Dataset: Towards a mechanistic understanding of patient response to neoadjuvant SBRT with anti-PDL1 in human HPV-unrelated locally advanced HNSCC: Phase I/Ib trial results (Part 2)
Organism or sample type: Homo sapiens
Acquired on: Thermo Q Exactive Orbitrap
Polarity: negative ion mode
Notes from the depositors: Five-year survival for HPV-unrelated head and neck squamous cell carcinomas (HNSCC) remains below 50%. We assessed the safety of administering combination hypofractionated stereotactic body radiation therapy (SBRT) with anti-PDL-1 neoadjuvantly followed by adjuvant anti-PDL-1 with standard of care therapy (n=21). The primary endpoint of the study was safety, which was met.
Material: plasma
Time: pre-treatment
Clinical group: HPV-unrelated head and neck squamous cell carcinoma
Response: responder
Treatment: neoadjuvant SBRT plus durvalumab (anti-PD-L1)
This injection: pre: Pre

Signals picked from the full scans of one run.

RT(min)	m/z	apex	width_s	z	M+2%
0.04	169.910	4.8e3	3	-	-
0.06	115.002	6.4e3	3	-	-
0.06	126.038	4.5e3	2	-	-
0.06	144.044	4.5e3	3	-	-
0.08	131.035	1.9e4	7	-	-
0.09	270.975	5.5e3	4	-	-
0.09	130.965	4.4e3	5	-	-
0.09	260.902	4.4e3	3	-	-
0.10	289.937	5.5e3	6	-	-
0.11	145.941	1.1e4	5	-	-
0.12	146.937	3.6e4	11	-	-
0.12	218.959	2.1e4	15	-	-
0.12	235.962	1.1e4	6	-	-
0.12	207.967	9.0e3	6	-	-
0.12	193.951	8.7e3	20	-	-
0.12	203.947	6.9e3	4	-	-
0.12	293.943	5.9e3	19	-	-
0.12	254.927	5.2e3	3	-	-
0.12	189.966	4.8e3	4	-	-
0.13	197.807	7.8e4	5	-	-
0.13	195.810	6.8e4	5	-	-
0.13	199.804	3.9e4	5	-	-
0.13	160.953	3.8e4	12	-	-
0.13	190.928	3.7e4	11	-	-
0.13	204.943	3.1e4	11	-	-
0.13	174.968	2.0e4	4	-	-
0.13	232.975	1.6e4	11	-	-
0.13	257.819	1.5e4	10	-	-
0.13	240.910	1.3e4	12	-	-
0.13	201.801	1.1e4	5	-	-
0.13	272.899	8.5e3	6	-	-
0.13	119.033	7.0e3	9	-	-
0.13	115.001	5.2e3	2	-	-
0.13	202.949	5.1e3	11	-	-
0.13	126.863	4.9e3	5	-	-
0.13	153.091	4.6e3	4	-	-
0.13	259.816	4.6e3	3	-	-
0.13	126.934	4.4e3	3	-	-
0.13	209.067	4.1e3	3	-	-
0.14	118.925	2.7e4	13	-	-
0.14	249.978	7.1e3	9	-	-
0.14	103.919	7.0e3	11	-	-
0.14	179.935	6.1e3	5	-	-
0.14	151.014	6.1e3	16	-	-
0.14	135.066	4.9e3	6	-	-
0.15	116.963	6.4e3	5	-	-
0.15	189.931	5.6e3	4	-	-
0.15	128.009	5.4e3	9	-	-
0.15	212.915	5.4e3	3	-	-
0.15	125.023	5.2e3	8	-	-
0.15	162.838	5.1e3	5	-	-
0.15	124.954	5.1e3	7	-	-
0.15	119.946	4.8e3	9	-	-
0.15	203.056	4.0e3	7	-	-
0.16	221.946	1.3e4	7	-	-
0.16	207.931	6.3e3	9	-	-
0.16	117.044	6.2e3	5	-	-
0.16	116.042	5.4e3	4	-	-
0.16	142.995	5.1e3	3	-	-
0.16	75.027	4.4e3	3	-	-
0.16	102.947	6.6e3	7	-	-
0.17	199.921	6.7e3	6	-	-
0.17	182.988	5.1e3	4	-	-
0.19	118.925	2.4e4	3	-	-
0.20	294.940	4.5e3	7	-	-
0.21	143.035	5.8e3	9	-	-
0.21	133.014	5.3e3	8	-	-
0.22	131.035	1.3e4	18	-	-
0.22	171.040	5.3e3	16	-	-
0.22	145.014	5.2e3	4	-	-
0.24	201.025	3.1e4	23	-	-
0.24	147.019	4.8e3	11	-	-
0.24	119.961	4.7e3	6	-	-
0.24	83.049	4.6e3	4	-	-
0.25	172.993	1.2e5	23	-	-
0.25	187.009	6.3e4	23	1	-
0.25	159.978	1.9e4	24	-	-
0.25	208.960	1.9e4	23	-	-
0.25	255.822	1.5e4	26	-	-
0.25	92.928	1.0e4	11	-	-
0.25	226.965	9.5e3	15	-	-
0.25	197.903	7.2e3	24	-	-
0.25	183.102	5.6e3	7	-	-
0.25	177.041	5.3e3	8	-	-
0.25	123.007	5.2e3	3	-	-
0.25	203.946	4.9e3	5	-	-
0.25	126.864	4.4e3	2	-	-
0.26	189.966	7.4e3	20	-	-
0.26	169.122	5.0e3	5	-	-
0.26	216.966	4.7e3	6	-	-
0.27	190.967	4.3e3	5	-	-
0.28	117.019	7.2e3	4	-	-
0.29	79.016	8.4e3	19	-	-
0.30	290.935	9.6e3	18	-	-
0.30	302.952	7.0e3	14	-	-
0.30	204.977	4.6e3	5	-	-
0.32	136.931	4.1e4	22	-	-
0.32	246.886	1.2e4	21	-	-
0.32	148.948	1.1e4	16	-	-
0.32	288.936	1.1e4	13	-	-
